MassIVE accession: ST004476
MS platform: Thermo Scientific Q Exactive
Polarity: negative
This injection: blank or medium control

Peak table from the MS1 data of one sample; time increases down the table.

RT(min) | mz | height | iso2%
17.57 | 202.029 | 2.3e4 | -
17.57 | 100.991 | 2.0e4 | -
17.57 | 184.994 | 2.0e4 | -
17.58 | 122.025 | 1.2e5 | -
17.58 | 158.082 | 8.5e4 | -
17.58 | 117.075 | 6.2e4 | -
17.58 | 128.072 | 4.2e4 | -
17.58 | 271.228 | 4.0e4 | -
17.58 | 168.066 | 3.3e4 | -
17.58 | 109.030 | 3.2e4 | -
17.58 | 154.087 | 3.0e4 | -
17.58 | 264.109 | 2.9e4 | -
17.58 | 147.066 | 2.9e4 | -
17.58 | 314.946 | 2.8e4 | -
17.58 | 161.062 | 2.8e4 | -
17.58 | 145.067 | 2.6e4 | -
17.58 | 186.113 | 2.6e4 | -
17.58 | 190.072 | 2.3e4 | -
17.58 | 210.150 | 2.1e4 | -
17.58 | 100.040 | 2.0e4 | -
17.59 | 96.939 | 9.4e4 | -
17.59 | 145.087 | 7.7e4 | -
17.59 | 104.043 | 2.4e4 | -
17.60 | 103.015 | 2.7e4 | -
17.61 | 123.036 | 1.3e5 | -
17.61 | 94.990 | 8.0e4 | -
17.61 | 89.051 | 4.4e4 | -
17.61 | 92.034 | 2.7e4 | -
17.61 | 116.973 | 2.3e4 | -
17.62 | 156.066 | 2.2e4 | -
17.63 | 182.988 | 2.8e4 | -
17.63 | 143.046 | 2.1e4 | -
17.63 | 227.165 | 2.1e4 | -
17.63 | 149.046 | 2.1e4 | -
17.63 | 179.082 | 2.0e4 | -
17.64 | 129.031 | 2.7e4 | -
17.64 | 88.997 | 2.6e4 | -
17.64 | 119.996 | 2.6e4 | -
17.65 | 94.951 | 4.0e4 | -
17.65 | 158.989 | 1.9e4 | -
17.67 | 199.947 | 2.0e4 | -
17.68 | 164.072 | 1.2e5 | -
17.68 | 118.051 | 7.1e4 | -
17.68 | 142.051 | 6.8e4 | -
17.68 | 114.056 | 5.7e4 | -
17.68 | 149.047 | 2.5e4 | -
17.68 | 125.024 | 2.4e4 | -
17.68 | 123.020 | 2.0e4 | -
17.69 | 127.015 | 4.7e4 | -
17.69 | 122.042 | 3.3e4 | -
17.69 | 165.022 | 2.7e4 | -
17.69 | 194.068 | 2.6e4 | -
17.69 | 112.999 | 2.5e4 | -
17.69 | 126.020 | 2.3e4 | -
17.70 | 260.975 | 7.9e4 | -
17.70 | 167.983 | 3.9e4 | -
17.70 | 282.958 | 3.1e4 | -
17.71 | 91.030 | 3.2e4 | -
17.71 | 182.988 | 3.1e4 | -
17.71 | 158.944 | 2.6e4 | -
17.73 | 122.025 | 9.8e4 | -
17.73 | 154.939 | 7.0e4 | -
17.73 | 153.067 | 5.5e4 | -
17.73 | 119.054 | 3.3e4 | -
17.73 | 278.932 | 3.1e4 | -
17.73 | 175.072 | 2.6e4 | -
17.73 | 187.072 | 2.0e4 | -
17.73 | 190.072 | 2.0e4 | -
17.74 | 227.005 | 8.3e4 | -
17.74 | 163.040 | 2.5e4 | -
17.74 | 246.950 | 2.1e4 | -
17.75 | 141.070 | 5.0e4 | -
17.75 | 177.903 | 2.3e4 | -
17.76 | 274.906 | 2.9e4 | -
17.77 | 247.990 | 6.1e4 | -
17.78 | 237.950 | 1.2e5 | -
17.78 | 278.920 | 6.7e4 | -
17.78 | 96.939 | 4.9e4 | -
17.78 | 314.930 | 4.4e4 | -
17.78 | 119.022 | 3.4e4 | -
17.78 | 396.348 | 2.6e4 | -
17.78 | 189.077 | 2.4e4 | -
17.78 | 234.976 | 2.3e4 | -
17.78 | 213.964 | 2.3e4 | -
17.78 | 103.957 | 2.1e4 | -
17.79 | 157.006 | 1.3e5 | -
17.79 | 232.924 | 6.6e4 | -
17.79 | 223.020 | 6.5e4 | -
17.79 | 140.963 | 5.1e4 | -
17.79 | 214.939 | 3.2e4 | -
17.79 | 233.978 | 2.2e4 | -
17.79 | 197.082 | 2.0e4 | -
17.80 | 122.025 | 1.1e5 | -
17.80 | 182.988 | 3.3e4 | -
17.80 | 154.051 | 2.5e4 | -
17.80 | 232.082 | 2.4e4 | -
17.80 | 119.060 | 2.3e4 | -
17.80 | 135.056 | 2.2e4 | -
17.80 | 167.082 | 2.2e4 | -
17.81 | 237.958 | 3.9e4 | -
